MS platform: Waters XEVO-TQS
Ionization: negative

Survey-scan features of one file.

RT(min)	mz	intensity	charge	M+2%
1.51	479.235	3.9e6	-	-
1.51	326.049	3.6e6	-	-
1.51	201.086	3.4e6	-	-
1.51	297.434	3.1e6	-	-
1.51	479.363	2.8e6	-	-
1.51	478.915	2.7e6	-	-
1.51	336.804	2.1e6	-	-
1.51	364.715	2.0e6	-	-
1.56	450.237	9.5e6	-	-
1.56	450.045	9.2e6	-	-
1.56	449.981	8.6e6	-	-
1.56	478.339	7.8e6	-	-
1.56	450.494	7.4e6	-	-
1.56	364.907	3.9e6	-	-
1.56	449.597	3.3e6	-	-
1.60	450.109	9.7e6	-	-
1.60	450.173	9.5e6	-	-
1.60	450.430	8.7e6	-	-
1.60	450.622	5.1e6	-	-
1.60	201.214	3.9e6	-	-
1.60	151.341	3.6e6	-	-
1.60	223.172	2.7e6	-	-
1.60	365.035	2.1e6	-	-
1.60	208.192	2.0e6	-	-
1.64	150.509	5.0e6	-	-
1.69	478.531	7.8e6	-	-
1.69	478.147	6.7e6	-	-
1.69	478.851	3.0e6	-	-
1.73	478.275	7.3e6	-	-
1.73	449.853	7.2e6	-	-
1.73	478.083	6.9e6	-	-
1.73	311.966	3.4e6	-	-
1.73	365.099	3.3e6	-	-
1.73	298.842	2.9e6	-	-
1.73	336.996	2.5e6	-	-
1.78	477.763	6.0e6	-	-
1.78	451.070	4.5e6	-	-
1.78	298.586	3.5e6	-	-
1.78	337.188	2.7e6	-	-
1.78	451.582	2.4e6	-	-
1.78	311.774	2.1e6	-	-
1.78	479.491	1.9e6	-	-
1.82	449.917	9.3e6	-	-
1.82	147.115	4.3e6	-	-
1.82	325.793	4.0e6	-	-
1.86	450.302	8.6e6	-	-
1.86	477.955	6.9e6	-	-
1.86	478.019	6.6e6	-	-
1.86	123.299	4.3e6	-	-
1.91	451.326	3.9e6	-	-
1.91	128.101	3.0e6	-	-
1.91	127.588	2.9e6	-	-
1.95	123.363	9.0e6	-	-
1.95	224.005	7.1e6	-	-
1.95	221.316	5.7e6	-	-
1.95	226.053	4.9e6	-	-
1.95	222.084	3.9e6	-	-
1.95	221.252	3.7e6	-	-
1.95	312.094	3.3e6	-	-
1.95	127.652	3.2e6	-	-
1.95	226.117	2.8e6	-	-
1.95	257.359	2.5e6	-	-
2.00	197.308	1.4e7	-	-
2.00	199.741	1.4e7	-	-
2.00	196.092	1.3e7	-	-
2.00	199.677	1.2e7	-	-
2.00	195.324	1.1e7	-	-
2.00	199.805	1.1e7	-	-
2.00	197.244	1.0e7	-	-
2.00	199.997	9.8e6	-	-
2.00	196.156	9.4e6	-	-
2.00	199.357	9.4e6	-	-
2.00	200.061	7.6e6	-	-
2.00	221.700	7.3e6	-	-
2.00	198.205	6.6e6	-	-
2.00	199.293	6.5e6	-	-
2.00	225.669	6.5e6	-	-
2.00	221.380	4.8e6	-	-
2.00	199.229	4.8e6	-	-
2.00	127.524	2.5e6	-	-
2.04	182.776	1.4e7	-	-
2.04	223.749	9.2e6	-	-
2.04	223.685	8.5e6	-	-
2.04	162.737	7.7e6	-	-
2.04	136.808	6.8e6	-	-
2.04	225.413	6.2e6	-	-
2.04	225.861	5.1e6	-	-
2.04	136.680	5.0e6	-	-
2.04	161.008	4.8e6	-	-
2.04	136.872	4.7e6	-	-
2.04	224.133	4.1e6	-	-
2.04	160.368	3.9e6	-	-
2.04	128.037	3.8e6	-	-
2.04	136.552	3.2e6	-	-
2.04	326.177	3.1e6	-	-
2.04	268.882	2.0e6	-	-
2.08	225.541	7.3e6	-	-
2.08	162.801	6.1e6	-	-
2.08	160.624	6.1e6	-	-
2.08	160.560	6.0e6	-	-
2.08	160.944	5.7e6	-	-
2.08	162.929	5.5e6	-	-
2.08	134.375	5.2e6	-	-
2.08	160.496	5.0e6	-	-
2.08	162.545	4.9e6	-	-
2.08	160.304	4.4e6	-	-
2.08	160.432	4.3e6	-	-
2.08	162.353	3.4e6	-	-
2.08	161.136	2.9e6	-	-
2.13	160.688	6.3e6	-	-
2.13	136.744	6.3e6	-	-
2.13	162.993	5.8e6	-	-
2.13	161.072	5.1e6	-	-
2.13	163.057	4.9e6	-	-
2.13	132.390	4.1e6	-	-
2.13	162.289	3.1e6	-	-
2.13	137.128	2.7e6	-	-
2.13	164.465	2.5e6	-	-
2.17	135.015	1.4e7	-	-
2.17	134.631	1.3e7	-	-
2.17	134.503	1.1e7	-	-
2.17	135.143	1.0e7	-	-
2.17	132.902	8.6e6	-	-
2.17	132.646	8.4e6	-	-
2.17	132.774	8.3e6	-	-
2.17	132.518	7.7e6	-	-
2.17	132.838	7.5e6	-	-
2.17	134.439	7.3e6	-	-
2.17	134.311	5.9e6	-	-
2.17	133.094	5.7e6	-	-
2.17	136.936	4.5e6	-	-
2.17	162.417	4.4e6	-	-
2.17	132.454	4.2e6	-	-
2.17	132.326	2.8e6	-	-
2.17	136.360	2.6e6	-	-
2.17	430.329	1.9e6	-	-
2.17	92.567	1.7e6	-	-
2.17	311.902	1.7e6	-	-
2.17	312.990	1.2e6	-	-
2.21	162.865	6.9e6	-	-
2.21	162.673	5.6e6	-	-
2.21	402.099	3.0e6	-	-
2.21	164.786	2.6e6	-	-
2.21	133.223	2.4e6	-	-
2.21	430.137	2.3e6	-	-
2.21	404.084	2.0e6	-	-
2.21	94.552	1.6e6	-	-
2.26	92.952	2.7e6	-	-
2.26	92.503	2.4e6	-	-
2.26	402.163	2.3e6	-	-
2.26	403.764	1.5e6	-	-
2.26	402.419	1.5e6	-	-
2.30	401.715	2.1e6	-	-
2.30	94.872	2.0e6	-	-
2.30	402.291	1.8e6	-	-
2.30	403.828	1.4e6	-	-
2.39	133.030	8.9e6	-	-
2.43	134.567	9.5e6	-	-
2.43	132.710	8.1e6	-	-
2.43	132.966	6.8e6	-	-
2.43	284.310	6.7e6	-	-
2.43	160.816	6.3e6	-	-
2.43	160.880	6.2e6	-	-
2.43	160.752	6.1e6	-	-
2.43	135.207	6.0e6	-	-
2.43	155.887	5.2e6	-	-
2.43	162.609	5.1e6	-	-
2.43	339.493	4.3e6	-	-
2.43	137.064	4.2e6	-	-
2.43	137.192	3.4e6	-	-
2.43	326.113	1.9e6	-	-
2.48	195.452	1.4e7	-	-
2.48	197.308	1.3e7	-	-
2.48	198.077	1.3e7	-	-
2.48	196.028	1.2e7	-	-
2.48	197.244	1.2e7	-	-
2.48	195.388	1.2e7	-	-
2.48	199.741	1.2e7	-	-
2.48	199.997	1.1e7	-	-
2.48	195.324	1.0e7	-	-
2.48	125.604	1.0e7	-	-
2.48	196.092	1.0e7	-	-
2.48	199.805	1.0e7	-	-
2.48	199.677	9.9e6	-	-
2.48	199.933	9.8e6	-	-
2.48	178.870	9.5e6	-	-
2.48	195.260	9.3e6	-	-
2.48	199.613	9.3e6	-	-
2.48	223.749	9.1e6	-	-
2.48	221.636	8.8e6	-	-
2.48	198.141	8.8e6	-	-
2.48	199.421	8.2e6	-	-
2.48	223.557	8.1e6	-	-
2.48	200.061	7.3e6	-	-
2.48	223.493	6.9e6	-	-
2.48	225.733	6.9e6	-	-
2.48	339.237	6.8e6	-	-
2.48	196.156	6.0e6	-	-
2.48	199.357	5.8e6	-	-
2.48	221.508	5.7e6	-	-
